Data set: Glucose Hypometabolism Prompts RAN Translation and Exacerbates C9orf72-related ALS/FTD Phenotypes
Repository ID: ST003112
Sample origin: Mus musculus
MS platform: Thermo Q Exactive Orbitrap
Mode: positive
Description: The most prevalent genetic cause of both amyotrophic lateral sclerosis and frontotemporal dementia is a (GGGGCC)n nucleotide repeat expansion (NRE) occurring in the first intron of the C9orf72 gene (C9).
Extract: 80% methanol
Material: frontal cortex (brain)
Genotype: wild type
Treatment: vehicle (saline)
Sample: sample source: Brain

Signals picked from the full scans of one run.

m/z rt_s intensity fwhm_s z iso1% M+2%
217.106 131 1.0e6 13 1 12 -
234.133 133 7.3e5 13 1 12 -
273.166 134 4.9e6 10 1 13 1
163.132 134 3.5e6 101 - - -
325.221 134 1.1e6 12 1 15 -
342.247 135 7.3e5 12 1 16 -
347.202 135 7.1e5 12 1 15 -
476.305 138 4.5e5 13 1 23 -
432.278 140 7.7e5 12 1 20 3
193.143 142 2.7e6 9 1 9 1
388.252 142 1.3e6 12 1 16 3
210.169 142 1.1e6 9 1 10 12
215.125 142 9.1e5 8 1 10 -
122.096 142 4.6e5 15 1 9 -
344.226 146 1.7e6 11 1 16 -
156.138 146 4.9e5 13 1 9 -
267.179 146 4.0e5 11 1 13 -
300.200 150 1.7e6 9 1 12 2
283.174 150 4.6e5 9 1 12 -
256.174 155 2.2e6 9 1 10 1
239.148 155 2.0e6 9 1 11 1
192.159 158 4.4e5 12 1 10 -
195.122 163 9.0e6 8 1 8 1
114.091 163 3.5e6 13 1 7 -
212.148 163 2.1e6 8 1 8 -
217.104 163 1.3e6 8 1 7 -
292.262 163 7.5e5 30 1 21 -
124.075 165 2.0e6 9 1 7 -
125.107 167 4.8e5 13 1 7 -
138.091 169 2.4e6 9 1 9 -
83.060 170 3.3e6 5 - - -
198.052 170 7.6e5 8 1 5 -
239.078 170 5.2e5 8 1 8 -
189.073 171 4.8e5 7 - - -
228.137 173 4.5e5 12 1 17 -
83.060 174 4.3e6 8 - - -
244.263 174 1.2e6 20 1 17 -
151.096 175 6.1e6 7 1 7 -
168.122 175 2.8e6 7 1 7 -
264.231 175 2.7e6 20 1 18 2
173.078 175 1.3e6 7 1 6 -
130.086 175 5.0e5 13 - - -
245.185 175 4.2e5 7 1 11 -
308.257 175 3.9e5 23 1 19 -
111.091 175 3.9e5 8 1 8 -
323.224 177 4.6e5 8 1 11 -
247.166 178 2.6e6 12 - - -
250.215 184 1.0e6 39 - - -
155.117 185 5.7e5 29 1 10 -
81.045 189 1.5e6 9 - - -
206.190 192 4.9e5 34 1 15 -
83.060 198 4.2e6 25 - - -
83.060 207 4.0e6 16 - - -
219.173 207 6.0e5 44 1 16 5
97.076 208 5.2e5 21 1 6 -
123.055 209 4.9e7 16 1 0 -
124.058 209 3.4e6 19 1 3 -
153.065 214 1.2e6 9 - - -
81.044 216 1.6e6 31 - - -
164.081 217 5.7e5 20 - - -
280.226 217 4.4e5 53 1 19 -
153.065 218 1.4e6 11 1 8 -
118.086 219 5.9e5 28 - - -
96.044 226 1.7e6 15 - - -
141.102 233 3.8e5 31 1 9 -
126.127 236 6.5e5 26 1 9 -
222.184 237 2.4e6 34 1 16 -
83.060 238 3.3e6 7 - - -
266.210 238 5.7e5 39 1 19 -
83.060 241 3.6e6 10 - - -
81.044 244 1.6e6 14 - - -
118.086 248 5.3e5 19 - - -
208.169 255 2.9e6 29 1 13 1
81.044 263 1.7e6 18 - - -
246.169 264 9.0e5 31 - - -
151.097 267 4.4e5 19 1 7 -
114.066 268 1.6e6 61 - - -
168.065 271 1.7e6 8 1 9 -
328.210 271 4.9e5 27 1 20 3
150.054 272 5.5e5 15 1 9 -
247.165 275 1.5e6 172 1 12 -
83.060 276 4.0e6 9 - - -
95.060 276 7.3e5 55 - - -
118.086 276 5.8e5 15 - - -
116.070 276 5.0e5 16 1 6 -
130.159 280 1.2e7 23 1 0 -
131.162 280 1.1e6 23 - - -
158.153 283 8.0e5 156 - - -
118.122 283 5.4e5 16 1 7 -
83.060 286 4.3e6 8 - - -
194.153 286 4.1e5 29 1 13 -
81.044 287 1.6e6 38 - - -
257.098 290 7.6e6 13 1 11 1
173.080 290 1.3e6 13 1 9 -
273.072 290 4.2e5 13 1 11 8
163.132 291 2.9e6 54 - - -
238.179 291 1.0e6 37 1 14 -
252.143 292 5.7e6 13 1 10 1
235.117 292 4.5e6 13 1 10 1
217.106 292 3.7e6 13 1 10 1
